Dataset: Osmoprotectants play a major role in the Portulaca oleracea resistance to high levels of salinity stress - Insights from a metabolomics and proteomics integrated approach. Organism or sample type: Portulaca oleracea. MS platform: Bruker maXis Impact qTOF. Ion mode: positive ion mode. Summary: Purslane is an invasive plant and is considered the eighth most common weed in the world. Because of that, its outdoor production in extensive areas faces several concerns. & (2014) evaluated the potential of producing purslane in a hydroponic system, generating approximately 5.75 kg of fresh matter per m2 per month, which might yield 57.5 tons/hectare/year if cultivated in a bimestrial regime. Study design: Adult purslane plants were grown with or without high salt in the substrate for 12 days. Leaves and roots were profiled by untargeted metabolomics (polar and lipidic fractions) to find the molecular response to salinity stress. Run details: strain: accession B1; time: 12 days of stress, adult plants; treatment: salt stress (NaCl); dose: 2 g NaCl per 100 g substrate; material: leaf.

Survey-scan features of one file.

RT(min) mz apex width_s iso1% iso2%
2.67 809.576 7.6e2 8 - -
2.68 509.847 9.3e2 5 - -
2.68 859.526 7.6e2 4 - -
2.69 592.455 1.4e3 8 - -
2.69 607.389 9.7e2 8 - -
2.69 378.899 9.3e2 7 - -
2.69 372.883 8.6e2 6 - -
2.69 663.452 8.2e2 5 - -
2.70 603.388 1.0e3 6 - -
2.70 468.388 9.6e2 12 - -
2.70 371.227 8.9e2 7 - -
2.70 341.361 7.9e2 5 - -
2.70 345.134 7.5e2 3 - -
2.71 396.370 1.2e3 7 - -
2.71 773.516 8.1e2 4 - -
2.71 926.162 7.4e2 4 90 -
2.72 854.574 1.2e3 8 80 -
2.72 512.413 8.3e2 4 - -
2.72 373.933 7.4e2 2 - -
2.72 424.896 1.1e3 23 - -
2.72 581.460 1.0e3 7 - -
2.72 476.365 9.0e2 9 - -
2.72 760.487 8.5e2 7 - -
2.72 896.640 7.3e2 11 - -
2.73 837.548 1.5e3 8 55 -
2.73 695.461 1.3e3 10 51 -
2.73 673.478 1.2e3 8 - -
2.73 587.418 1.1e3 7 - -
2.73 725.522 9.5e2 6 - -
2.74 804.541 9.6e2 5 - -
2.74 553.509 8.3e2 4 - -
2.74 331.922 7.6e2 17 - -
2.74 939.512 7.4e2 6 - -
2.75 327.007 1.3e3 8 - -
2.75 388.355 8.1e2 5 - -
2.75 720.187 7.2e2 4 - -
2.76 367.376 1.3e3 6 - -
2.76 838.596 1.1e3 18 - -
2.77 767.479 1.3e3 7 78 -
2.77 938.509 9.7e2 6 - -
2.77 378.900 8.5e2 6 - -
2.78 700.505 7.9e2 16 - -
2.79 778.552 9.0e2 3 - -
2.79 717.442 8.2e2 4 - -
2.79 816.926 7.4e2 3 - -
2.80 522.597 1.0e3 11 - -
2.80 509.848 9.0e2 5 - -
2.80 654.331 8.6e2 4 - -
2.80 819.508 8.3e2 3 - -
2.80 604.835 7.2e2 8 - -
2.81 471.794 9.3e2 3 - -
2.82 781.057 9.0e2 34 - -
2.82 607.290 1.2e3 5 - -
2.82 339.345 1.0e3 8 - -
2.82 308.192 8.4e2 4 - -
2.83 925.659 9.1e2 7 - -
2.83 490.859 8.5e2 4 - -
2.83 758.883 8.4e2 3 - -
2.84 721.476 1.1e3 14 - -
2.84 778.558 1.0e3 4 - -
2.84 868.118 8.5e2 7 - -
2.84 324.151 7.7e2 6 - -
2.84 340.258 7.3e2 7 - -
2.85 371.100 8.0e2 6 - -
2.86 867.518 1.3e3 5 61 -
2.86 771.514 1.1e3 6 - -
2.86 601.516 1.1e3 4 - -
2.86 705.524 1.1e3 6 - -
2.86 926.161 8.4e2 6 - -
2.86 984.205 7.2e2 3 - -
2.87 339.342 9.5e2 4 - -
2.87 941.519 8.9e2 3 - -
2.87 777.551 8.8e2 4 - -
2.87 778.233 7.8e2 3 - -
2.87 880.589 1.0e3 7 - -
2.87 577.445 9.0e2 5 - -
2.88 1521.968 1.1e3 25 - -
2.88 751.534 1.0e3 22 - -
2.89 297.240 9.7e2 3 - -
2.90 1222.994 9.0e2 4 - -
2.90 308.194 8.8e2 4 - -
2.90 526.430 7.4e2 3 - -
2.91 602.437 1.2e3 8 - -
2.91 1145.820 1.0e3 7 - -
2.91 331.923 7.5e2 15 - -
2.92 700.843 7.6e2 7 - -
2.92 668.418 1.2e3 5 - -
2.92 531.407 8.7e2 7 - -
2.93 989.702 1.1e3 9 69 -
2.94 1191.842 1.2e3 5 75 -
2.95 735.401 1.4e3 7 - -
2.95 300.201 8.4e2 2 - -
2.95 1146.825 8.1e2 6 - -
2.95 623.030 8.0e2 4 - -
2.95 739.202 7.2e2 8 - -
2.96 955.574 1.1e3 6 83 -
2.97 436.277 1.1e3 42 - -
2.97 720.189 9.0e2 8 - -
2.97 731.539 8.8e2 8 - -
2.97 896.640 8.0e2 13 - -
